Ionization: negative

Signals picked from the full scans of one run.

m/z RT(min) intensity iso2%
500.923 0.71 6.8e2 -
502.923 0.71 5.1e2 -
388.944 0.71 2.2e2 -
615.907 0.71 1.8e2 -
404.921 0.71 1.8e2 -
646.860 0.71 1.5e2 67
504.918 0.71 1.4e2 -
633.875 0.71 1.2e2 -
618.898 0.71 1.2e2 -
876.823 0.71 1.1e2 -
116.990 0.71 8.5e1 -
859.838 0.71 8.4e1 -
288.940 0.72 5.9e2 21
516.901 0.72 4.9e2 55
273.966 0.72 4.6e2 -
274.963 0.72 4.6e2 -
501.925 0.72 4.0e2 -
114.990 0.72 3.9e2 -
386.944 0.72 3.8e2 -
174.959 0.72 3.2e2 -
630.881 0.72 2.7e2 -
614.906 0.72 2.4e2 -
632.881 0.72 2.2e2 -
631.884 0.72 2.0e2 -
744.864 0.72 1.9e2 94
532.877 0.72 1.8e2 49
387.944 0.72 1.7e2 -
403.922 0.72 1.6e2 -
730.883 0.72 1.5e2 -
418.900 0.72 1.4e2 -
617.900 0.72 1.3e2 -
747.852 0.72 1.2e2 -
728.884 0.72 1.2e2 -
729.883 0.72 1.1e2 -
762.838 0.72 1.1e2 -
761.836 0.72 9.5e1 -
244.963 0.72 9.2e1 -
844.863 0.72 9.1e1 -
861.841 0.72 8.8e1 -
634.870 0.72 8.2e1 -
503.918 0.73 1.9e2 -
874.826 0.73 8.0e1 -
975.818 0.73 7.7e1 -
158.979 0.76 9.4e2 21
245.070 0.76 1.6e2 -
242.942 0.77 1.0e3 -
326.904 0.77 8.0e2 -
410.867 0.77 7.2e2 -
296.885 0.78 1.5e3 -
380.848 0.78 1.3e3 -
548.770 0.78 1.2e3 -
464.808 0.78 1.1e3 -
632.731 0.78 9.3e2 -
800.655 0.78 8.7e2 -
716.694 0.78 8.4e2 -
884.618 0.78 6.5e2 -
550.769 0.78 5.5e2 -
968.578 0.78 5.3e2 -
718.694 0.78 5.2e2 -
634.731 0.78 5.0e2 -
382.847 0.78 4.2e2 -
1052.538 0.78 4.2e2 -
466.807 0.78 4.0e2 -
1138.509 0.78 4.0e2 -
1220.462 0.78 2.9e2 -
1304.430 0.78 2.3e2 -
804.655 0.78 2.1e2 -
112.989 0.78 1.4e2 -
212.925 0.79 5.1e2 -
1396.367 0.79 1.7e2 -
424.995 0.79 9.4e1 -
890.577 0.80 8.9e2 -
638.688 0.80 8.0e2 -
722.651 0.80 7.6e2 -
892.574 0.80 7.2e2 -
554.729 0.80 6.6e2 -
1062.501 0.80 2.3e2 -
128.961 0.80 2.8e3 10
470.768 0.80 7.7e2 -
814.576 0.80 4.4e2 -
898.537 0.80 4.1e2 -
388.806 0.80 2.8e2 -
986.466 0.80 2.1e2 -
816.571 0.80 1.8e2 -
257.071 0.81 3.4e2 -
928.529 0.81 1.9e2 -
333.065 0.81 1.9e2 -
173.106 0.82 8.7e2 -
131.084 0.82 2.8e2 -
104.037 0.83 7.7e2 -
127.054 0.84 2.2e2 -
162.941 0.85 2.8e3 -
245.048 0.85 3.1e2 -
640.698 0.85 1.0e2 -
232.903 0.85 9.1e1 -
164.942 0.85 2.7e2 -
399.830 0.85 2.1e2 -
500.776 0.85 1.4e2 -
469.789 0.85 1.2e2 -
333.858 0.85 8.3e1 -
